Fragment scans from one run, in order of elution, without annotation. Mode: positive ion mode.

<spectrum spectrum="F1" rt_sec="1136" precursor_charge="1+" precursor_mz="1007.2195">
<mz>355.8630 356.7360 371.7550 372.8190 383.7130 384.7850 398.7460 399.4750 399.9020 400.7570 424.9200 425.7220 426.8151 440.9120 441.8690 442.7830 467.9140 468.9210 482.8411 483.9641 484.9060 498.8690 509.8960 510.4401 510.9140 524.8720 525.8990 551.9771 552.9641 557.8821 580.9821 584.9041 596.0010 612.9220 623.0490 654.9820</mz>
<intensity>8 68 11 7 16 100 13 8 19 26 7 12 68 14 26 9 13 63 12 16 10 10 8 7 54 7 41 10 72 6 8 12 6 5 40 4</intensity>
</spectrum>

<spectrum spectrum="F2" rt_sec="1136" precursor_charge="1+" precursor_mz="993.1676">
<mz>149.0020 327.2961 356.7060 383.7640 384.8120 399.8670 400.9020 411.8840 412.7280 426.8150 427.7240 440.7090 441.8071 454.8810 468.8880 469.6930 470.1110 483.8440 484.8651 496.8530 497.3751 509.8600 510.9450 511.8870 525.8690 536.7480 537.2621 537.8460 538.9570 542.8210 578.8270 608.7881 619.9761 620.8771 623.0570 654.9391</mz>
<intensity>63 7 32 8 41 17 8 6 44 24 24 12 11 48 25 17 22 10 10 30 5 6 21 43 18 6 9 6 66 7 16 5 9 100 24 6</intensity>
</spectrum>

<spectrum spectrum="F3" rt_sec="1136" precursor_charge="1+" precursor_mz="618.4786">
<mz>88.0821 105.1410 146.9891 153.9630 184.2030 185.0630 212.9740 225.9140 238.1561 252.0370 264.3320 266.2910 279.0951 289.2681 291.9301 334.0301 335.1731 336.1150 336.9290 337.2570 338.2281 339.3360 340.2340 444.4760 455.3510 477.2700 544.4690 558.4041 600.6060</mz>
<intensity>10 4 5 10 7 4 4 7 7 8 4 5 6 5 5 9 11 41 5 51 60 62 100 4 13 5 4 5 14</intensity>
</spectrum>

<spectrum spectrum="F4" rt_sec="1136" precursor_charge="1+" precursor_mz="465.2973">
<mz>74.0441 75.0780 148.9581 447.4540</mz>
<intensity>100 19 7 5</intensity>
</spectrum>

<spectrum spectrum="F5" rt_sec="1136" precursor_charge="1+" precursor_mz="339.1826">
<mz>54.9761 57.0141 69.0940 70.9800 81.0520 83.0350 85.0861 95.0940 97.1230 109.1220 111.0961 121.0000 130.9570 135.1051 142.9361 144.9751 149.1120 153.0930 156.9370 167.0511 170.9740 174.9581 180.9920 184.9651 188.9440 195.0680 198.9740 202.9840 213.0540 224.9821 237.0290 241.0361 279.0100 283.0830 321.2401 337.1490</mz>
<intensity>12 25 19 9 14 25 10 15 15 14 12 9 20 10 12 8 9 15 16 14 48 47 22 63 76 17 37 31 16 8 9 8 9 100 36 9</intensity>
</spectrum>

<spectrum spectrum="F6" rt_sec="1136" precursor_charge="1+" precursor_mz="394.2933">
<mz>57.0100 58.0471 71.0991 72.0691 149.0490 150.0320 151.0291 152.0181 167.0161 168.0560 169.0170 169.9830</mz>
<intensity>19 7 24 12 61 84 100 37 5 7 13 5</intensity>
</spectrum>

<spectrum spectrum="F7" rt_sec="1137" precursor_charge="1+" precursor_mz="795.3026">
<mz>104.0080 123.0760 155.0100 184.0560 206.9730 305.3560 312.2881 317.2930 327.2070 329.3591 344.7710 358.9420 366.4311 395.1590 405.4001 413.2050 413.7330 428.2770 460.0301 485.0791 490.4971 493.3980 513.5320 533.0540 539.3850 575.4550 606.0540 612.3450 613.4760 614.6771 624.1440 673.5840 705.5840 737.3720 739.5230 753.1810</mz>
<intensity>11 21 13 100 13 15 14 14 36 20 11 11 12 14 68 27 20 11 11 12 12 18 15 16 12 13 18 29 12 13 17 16 14 17 29 17</intensity>
</spectrum>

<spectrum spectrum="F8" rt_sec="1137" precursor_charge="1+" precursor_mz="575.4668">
<mz>66.9440 68.9660 71.0410 81.0650 82.9470 88.0700 95.0280 97.0740 101.0331 104.0820 123.0770 135.1281 139.1181 147.0880 185.1210 285.7601 291.1480 293.1651 295.2090 307.0601 403.2661 413.3610 427.8340 433.4781 445.3300 459.3051 461.3701 463.1291 475.4480 487.3101 501.4361 515.5190 516.3760 521.5460 539.4861 557.4880</mz>
<intensity>6 6 6 7 9 9 10 12 19 12 9 7 6 6 100 8 10 6 6 6 12 34 6 7 8 9 19 8 10 8 14 8 17 9 28 100</intensity>
</spectrum>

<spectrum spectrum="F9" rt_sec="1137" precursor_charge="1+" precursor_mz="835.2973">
<mz>80.9920 85.0761 95.1210 104.0771 107.0731 135.0950 155.0870 184.1070 211.1960 356.1920 356.8630 384.7040 398.9010 399.7361 400.2520 400.8210 426.9200 428.2791 437.4660 441.7070 459.0370 468.7981 472.3060 497.0880 499.0831 510.8781 526.0850 553.1940 580.7081 585.9580 595.9180 623.1210 647.6840 652.4081 727.8210 750.4410</mz>
<intensity>30 38 40 20 29 25 25 63 74 18 98 100 24 32 14 23 45 13 13 15 16 36 13 23 24 19 20 18 19 17 22 20 15 16 15 13</intensity>
</spectrum>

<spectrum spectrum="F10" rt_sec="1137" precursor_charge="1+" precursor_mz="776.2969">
<mz>98.0170 111.0130 154.0291 182.1440 183.8910 184.2050 238.0941 254.3120 280.3370 280.7120 298.2291 384.3870 384.7120 385.1270 399.7850 413.2750 426.7600 441.7040 457.7260 468.8530 483.8120 498.9710 510.6740 511.0811 514.6790 515.0430 537.8560 542.0081 542.8450 564.7730 578.8510 592.6380 606.0920 652.6330 715.9790 717.6420</mz>
<intensity>9 5 8 9 12 19 7 8 100 10 6 8 7 7 6 9 14 9 6 15 8 5 8 18 7 11 6 6 12 5 8 6 6 7 13 6</intensity>
</spectrum>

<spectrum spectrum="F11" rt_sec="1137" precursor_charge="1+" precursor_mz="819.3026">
<mz>80.9780 83.0771 90.9800 95.1100 95.9680 97.1091 100.1140 100.9320 104.0961 109.0510 121.1170 123.0680 127.0011 137.0860 143.0280 151.0700 167.0420 179.1771 181.8610 184.1140 235.1781 240.1950 245.2990 263.2840 299.1571 327.3081 389.1910 402.9351 429.2220 461.4450 475.7810 622.0220 645.5820 705.9340 760.5170 801.7640</mz>
<intensity>23 16 13 28 17 15 15 15 20 14 10 44 10 12 14 15 14 28 12 100 18 15 19 17 18 14 12 9 91 10 12 15 12 14 11 12</intensity>
</spectrum>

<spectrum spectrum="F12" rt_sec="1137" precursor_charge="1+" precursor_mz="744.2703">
<mz>69.0380 74.0521 83.0910 84.0820 97.0480 98.0450 130.0540 133.1631 140.1190 184.0491 185.1091 240.2541 241.1911 266.2101 267.1990 321.1800 327.2701 379.4180 429.1830 455.7690 462.8330 490.0740 490.5970 490.9920 491.4730 524.3751 534.0950 534.9450 535.2690 539.9960 619.0710 621.4741 621.8690 701.5341</mz>
<intensity>17 10 24 8 30 9 4 5 10 100 16 10 11 10 16 5 8 5 5 5 4 70 12 52 7 5 30 11 6 5 8 14 11 5</intensity>
</spectrum>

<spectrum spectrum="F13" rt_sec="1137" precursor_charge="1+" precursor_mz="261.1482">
<mz>42.9270 55.0160 69.9920 70.9701 72.0400 82.0791 87.9790 93.0270 99.0100 102.0951 105.9370 120.1110 121.0590 123.1320 132.9680 148.9050 150.1010 160.1880 161.0251 162.1251 175.0581 177.9560 179.1840 184.1880 186.0381 202.2011 206.1880 207.8970 209.2120 215.9390 219.9281 234.1260 243.9531 244.2791 247.1410</mz>
<intensity>10 36 8 12 14 18 16 19 52 12 8 9 45 17 19 100 35 7 16 12 21 37 7 20 7 13 23 11 10 38 62 9 14 16 7</intensity>
</spectrum>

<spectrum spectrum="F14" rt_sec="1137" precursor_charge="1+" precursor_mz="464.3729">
<mz>74.0301 75.0620</mz>
<intensity>100 20</intensity>
</spectrum>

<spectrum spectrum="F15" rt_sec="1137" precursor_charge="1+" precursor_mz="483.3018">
<mz>371.1610 427.3020</mz>
<intensity>12 100</intensity>
</spectrum>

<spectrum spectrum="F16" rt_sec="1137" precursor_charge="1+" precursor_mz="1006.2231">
<mz>80.9660 327.0470 355.0180 355.7910 371.8791 382.8060 383.8391 398.6851 399.7740 424.7580 425.8040 439.8551 440.8860 442.1641 466.7841 467.9450 481.7860 482.2670 482.8150 483.2340 483.9221 495.8711 497.9041 509.1380 509.9830 523.9590 524.8641 525.8900 551.0850 551.9771 556.8740 580.0170 583.9420 594.9261 622.0480 654.2370</mz>
<intensity>7 10 7 52 7 35 100 22 27 36 100 20 48 6 15 86 8 11 32 10 10 8 21 19 80 14 55 8 24 96 22 15 12 11 51 8</intensity>
</spectrum>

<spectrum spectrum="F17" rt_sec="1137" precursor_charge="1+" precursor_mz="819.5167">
<mz>81.0650 83.0531 95.0101 107.0771 109.0811 112.9831 118.9591 146.8930 161.1670 184.0170 184.9590 186.1220 198.1251 223.1940 245.1640 253.2671 280.0000 291.9731 299.3330 307.1050 371.2750 387.4671 406.3290 429.2720 429.7740 457.5521 464.9581 478.1111 556.5290 578.4590 605.1520 636.2680 636.6500 637.0360 695.5190 741.7520</mz>
<intensity>13 8 16 5 6 5 6 5 12 100 7 4 6 5 7 6 5 7 18 6 4 5 5 56 13 6 5 5 5 5 6 9 11 5 6 7</intensity>
</spectrum>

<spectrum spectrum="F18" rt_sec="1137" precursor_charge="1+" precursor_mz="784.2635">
<mz>81.0690 86.0371 95.0720 97.1010 108.9761 184.0101 185.1240 267.3060 292.2050 306.1281 310.2731 601.4520</mz>
<intensity>5 7 8 5 6 100 4 8 17 7 10 5</intensity>
</spectrum>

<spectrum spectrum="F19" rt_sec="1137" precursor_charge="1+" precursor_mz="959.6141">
<mz>152.8950 167.1651 170.9530 174.8340 185.0250 188.9091 195.1780 198.1250 199.1060 203.0051 212.8820 237.0240 241.0501 282.9030 285.0450 296.9320 300.9880 308.9650 310.9280 313.0540 314.9530 322.9460 325.1430 337.1170 338.1801 339.1500 340.1141 340.9071 353.0390 365.0840 367.0251 390.9791 392.9731 395.1350 509.2620 677.4320</mz>
<intensity>4 5 6 8 26 18 8 5 23 14 6 7 8 13 5 14 8 6 21 5 7 4 25 30 25 100 8 5 14 4 5 5 22 66 5 9</intensity>
</spectrum>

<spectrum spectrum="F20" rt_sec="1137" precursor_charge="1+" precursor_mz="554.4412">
<mz>81.0161 98.0120 123.1220 198.1711 239.2251 297.2990 298.1750 316.1780 337.3951 354.3400 380.3500 413.2910 436.3900</mz>
<intensity>10 5 26 15 5 11 12 5 8 100 5 18 30</intensity>
</spectrum>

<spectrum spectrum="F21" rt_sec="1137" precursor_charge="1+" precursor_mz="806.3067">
<mz>184.1670 301.1740 302.1600 303.0190 413.3210 414.2590 415.3280 416.3030</mz>
<intensity>12 7 10 6 43 100 100 44</intensity>
</spectrum>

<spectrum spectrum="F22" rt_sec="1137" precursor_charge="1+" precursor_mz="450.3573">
<mz>56.9860 58.9721 59.9321 60.9870 71.0240 95.0991 149.0240 149.9291 167.0720 395.2880 415.3820 433.3420</mz>
<intensity>4 7 100 18 5 6 13 7 5 14 10 12</intensity>
</spectrum>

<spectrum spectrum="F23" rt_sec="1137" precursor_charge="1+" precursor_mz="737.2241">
<mz>67.8930 68.9260 85.9520 86.9800 95.0530 120.9361 159.8911 184.1620 195.1120 224.0540 232.2050 259.1000 309.1000 361.0450 364.4110 366.4130 412.8000 427.2010 436.3190 453.0920 457.2211 494.7570 507.3420 521.9370 527.4760 546.1201 554.4941 590.1730 595.0680 613.6921 677.5330 683.0171 693.1671 718.9740 719.4800 719.8700</mz>
<intensity>19 23 100 19 12 11 9 34 9 15 8 10 11 13 9 21 8 13 14 8 10 10 11 8 13 19 17 8 9 14 57 11 9 11 23 9</intensity>
</spectrum>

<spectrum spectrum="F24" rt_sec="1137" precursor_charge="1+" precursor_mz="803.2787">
<mz>301.2060 302.1950 413.3660 414.2380</mz>
<intensity>12 6 97 100</intensity>
</spectrum>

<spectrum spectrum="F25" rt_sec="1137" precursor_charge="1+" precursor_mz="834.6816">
<mz>89.0830 104.0070 183.9560 226.0131 315.3011 356.7280 384.6760 385.1260 387.1210 399.9980 416.1081 426.8360 440.9401 441.8581 443.4071 468.8781 511.0861 545.3021 552.2081 557.8000 578.3110 623.2200 651.4670</mz>
<intensity>5 4 100 5 5 14 17 5 4 5 4 5 7 10 10 20 6 6 6 4 5 7 5</intensity>
</spectrum>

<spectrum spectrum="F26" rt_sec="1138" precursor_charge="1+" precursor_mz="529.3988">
<mz>88.1030 102.1421 137.9841 184.1440 387.1980 469.2200 510.3980</mz>
<intensity>6 14 4 100 5 4 20</intensity>
</spectrum>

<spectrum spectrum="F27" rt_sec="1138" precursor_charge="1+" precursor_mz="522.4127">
<mz>86.0870 132.1261 184.0491 339.3191 504.3250</mz>
<intensity>7 5 100 4 13</intensity>
</spectrum>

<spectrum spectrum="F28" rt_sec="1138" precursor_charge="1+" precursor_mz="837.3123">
<mz>79.0680 86.0630 95.1340 97.1070 149.0300 164.9181 184.1061 261.1330 331.2810 340.2620 354.0130 354.7430 357.1830 357.7440 358.4320 359.0070 376.1811 386.6681 387.1920 401.8981 413.2870 424.7780 438.6821 443.8921 445.8940 447.4600 462.8451 505.0771 595.3830 596.9141 624.9421 656.9900 745.4131 777.4150 809.6110 819.7581</mz>
<intensity>19 18 19 20 14 13 100 13 21 36 27 63 15 30 26 37 15 27 15 16 26 21 20 17 15 13 31 17 25 21 21 21 17 23 14 13</intensity>
</spectrum>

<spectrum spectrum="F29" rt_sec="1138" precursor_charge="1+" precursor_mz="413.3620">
<mz>171.0600 189.1541 301.2210</mz>
<intensity>14 21 100</intensity>
</spectrum>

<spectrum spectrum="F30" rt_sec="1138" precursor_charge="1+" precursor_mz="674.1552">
<mz>67.0150 68.9641 79.0450 83.0170 93.0270 96.9580 107.0710 109.0530 111.0121 135.0620 140.0090 151.1651 153.1340 183.9310 196.0430 228.1541 310.1670 381.8460 396.2070 400.4010 427.0940 484.9570 490.0370 490.3570 491.4430 504.2700 522.5630 529.9910 532.0830 533.8580 585.4540 615.4700 618.3051 639.4650 656.2961 674.1580</mz>
<intensity>13 14 9 43 13 20 27 14 6 26 6 6 39 31 100 8 21 8 8 7 7 6 16 6 10 10 7 7 8 10 6 11 6 13 6 30</intensity>
</spectrum>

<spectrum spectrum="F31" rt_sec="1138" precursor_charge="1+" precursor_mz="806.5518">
<mz>184.0441 301.1050 302.1750 303.1080 413.3210 414.3240 415.3190 416.3181</mz>
<intensity>6 8 10 7 45 97 100 45</intensity>
</spectrum>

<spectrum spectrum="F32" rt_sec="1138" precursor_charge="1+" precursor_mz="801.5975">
<mz>71.0350 71.9570 81.0520 86.1000 104.0680 129.0211 149.0170 150.0181 150.9760 151.9220 167.0200 168.0660 184.0110 281.2030 368.2751 519.3260 537.4271 757.8260 783.5520</mz>
<intensity>18 5 7 6 7 5 100 52 22 5 24 15 73 5 9 5 5 5 11</intensity>
</spectrum>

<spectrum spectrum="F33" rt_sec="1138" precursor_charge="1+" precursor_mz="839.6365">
<mz>184.0381 413.2190 449.0390 449.4020 449.9191</mz>
<intensity>11 16 5 100 4</intensity>
</spectrum>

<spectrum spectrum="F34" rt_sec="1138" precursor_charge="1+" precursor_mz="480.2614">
<mz>89.1070 90.0840 104.1090 171.0370 174.9540 180.9961 184.0341 184.9641 189.0641 194.9990 199.0220 202.9940 209.0860 213.0220 217.0331 221.2100 223.0880 225.0350 227.0870 237.1380 238.9170 241.0040 253.1370 255.0770 297.0941 335.1641 337.1920 339.1260 462.2780</mz>
<intensity>98 38 11 29 19 12 4 56 51 13 41 34 12 16 10 6 22 9 13 14 8 15 7 11 8 13 48 100 4</intensity>
</spectrum>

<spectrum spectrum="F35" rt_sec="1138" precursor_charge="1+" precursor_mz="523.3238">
<mz>104.1210 105.0900 132.9931 181.0091 183.9191 185.0240 223.1250 224.1590 225.1290 227.1021 299.0320 299.9420 301.0720 365.2701 381.2570 403.2501 463.3380 505.3151</mz>
<intensity>60 14 27 6 77 20 12 5 15 5 8 4 11 22 10 13 100 19</intensity>
</spectrum>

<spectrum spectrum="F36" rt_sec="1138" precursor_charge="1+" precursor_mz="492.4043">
<mz>85.0691 86.0421 103.1230 104.0581 148.9700 184.0300 269.8630 341.0490 438.0790 453.2791 476.4580</mz>
<intensity>6 5 100 54 10 26 9 6 5 10 6</intensity>
</spectrum>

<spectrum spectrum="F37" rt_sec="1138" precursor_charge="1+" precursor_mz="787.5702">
<mz>173.0620 184.1181 185.0760 285.1300 396.3391 397.3370 415.1830 787.5750</mz>
<intensity>29 39 5 44 4 100 6 5</intensity>
</spectrum>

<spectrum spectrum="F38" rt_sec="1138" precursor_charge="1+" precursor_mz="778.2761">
<mz>69.0760 80.9930 88.0380 95.0841 113.8810 121.1280 125.0880 142.0220 146.9880 184.0661 184.8710 233.0210 236.2631 264.2300 273.1420 282.2001 327.3800 366.0441 409.2191 424.0750 429.0081 470.8980 474.0901 482.0730 512.8661 516.6770 555.1940 581.1340 595.3450 606.5710 612.8550 654.5551 655.4141 698.7470 718.0070 742.6230</mz>
<intensity>14 17 27 26 7 7 9 74 9 100 9 8 14 7 7 10 16 8 9 10 19 10 8 7 14 18 10 20 30 16 12 14 7 7 8 9</intensity>
</spectrum>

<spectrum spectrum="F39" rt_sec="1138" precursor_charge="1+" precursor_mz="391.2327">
<mz>58.0840 147.8070 149.0500 149.9360 167.1270</mz>
<intensity>6 6 100 15 55</intensity>
</spectrum>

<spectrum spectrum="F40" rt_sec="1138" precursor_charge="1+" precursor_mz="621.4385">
<mz>170.9140 175.0721 181.1050 184.1250 184.9651 189.0201 195.0491 199.0341 202.9380 209.0490 212.9610 217.0570 223.1161 226.9700 235.0650 237.1430 239.0970 241.0150 252.9881 255.1110 259.0571 267.0091 283.1250 297.1941 335.1660 337.1860 339.1581 340.2890 341.2070 357.2211 565.2460</mz>
<intensity>21 13 9 12 46 33 10 24 27 8 17 6 9 8 4 9 6 13 4 9 5 4 7 6 15 37 100 8 5 5 5</intensity>
</spectrum>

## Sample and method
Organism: Homo sapiens
MS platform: Orbitrap Eclipse
Study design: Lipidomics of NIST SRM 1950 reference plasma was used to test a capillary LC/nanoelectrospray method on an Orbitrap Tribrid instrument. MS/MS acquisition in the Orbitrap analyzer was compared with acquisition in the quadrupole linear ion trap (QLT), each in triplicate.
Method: MS/MS in quadrupole linear ion trap
Material: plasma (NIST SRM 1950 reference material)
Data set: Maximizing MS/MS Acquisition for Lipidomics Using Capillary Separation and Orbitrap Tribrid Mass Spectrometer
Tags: lipidomics, nanoLC, tribrid instrument
Accession: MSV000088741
